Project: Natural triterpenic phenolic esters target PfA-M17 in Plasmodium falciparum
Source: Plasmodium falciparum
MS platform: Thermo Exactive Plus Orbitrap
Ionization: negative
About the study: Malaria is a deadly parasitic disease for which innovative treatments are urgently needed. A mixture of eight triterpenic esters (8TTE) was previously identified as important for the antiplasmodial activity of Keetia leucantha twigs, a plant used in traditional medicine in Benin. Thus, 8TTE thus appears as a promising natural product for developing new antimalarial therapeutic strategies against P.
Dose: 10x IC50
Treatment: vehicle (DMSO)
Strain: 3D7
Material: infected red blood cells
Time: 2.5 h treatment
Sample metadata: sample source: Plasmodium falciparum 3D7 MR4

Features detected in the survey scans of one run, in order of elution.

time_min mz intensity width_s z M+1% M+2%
10.07 155.033 5.9e5 16 - - -
10.07 344.244 5.3e5 5 1 17 -
10.07 290.198 5.0e5 5 1 19 -
10.08 201.026 2.6e6 4 - - -
10.08 136.077 8.5e5 5 1 8 -
10.08 489.581 6.2e5 5 2 35 -
10.08 261.038 5.9e5 5 1 7 -
10.08 212.130 5.6e5 8 1 16 -
10.08 210.150 5.3e5 93 1 16 -
10.09 158.025 2.9e6 5 - - -
10.09 259.023 1.8e6 4 - - -
10.09 339.040 1.2e6 6 1 8 5
10.09 237.092 6.7e5 6 1 9 -
10.10 270.171 1.3e6 393 - - -
10.14 231.019 6.3e5 11 1 7 -
10.14 201.026 3.9e6 4 1 6 15
10.14 259.023 3.8e6 4 1 7 17
10.14 234.976 1.9e6 6 - - -
10.14 372.171 9.7e5 21 1 17 -
10.14 202.988 7.8e5 19 - - -
10.14 245.034 6.1e5 16 1 8 -
10.14 156.991 5.9e5 48 - - -
10.14 202.027 5.1e5 16 - - -
10.15 218.140 2.2e6 7 - - -
10.15 299.006 2.1e6 25 - - -
10.16 283.029 8.6e5 13 1 6 16
10.17 201.026 3.5e6 15 - - -
10.17 223.020 1.8e6 46 1 7 -
10.17 261.038 1.5e6 2 - - -
10.17 115.040 7.4e5 16 - - -
10.18 127.001 5.2e5 46 - - -
10.21 259.130 2.1e6 6 1 11 -
10.21 234.976 2.0e6 6 1 7 39
10.21 116.929 1.8e6 28 - - -
10.21 320.093 1.2e6 7 1 12 5
10.21 130.944 1.1e6 48 - - -
10.25 343.042 1.9e6 6 - - -
10.25 523.084 8.7e5 5 1 12 -
10.27 248.033 6.5e5 5 1 8 -
10.28 218.140 2.3e6 9 - - -
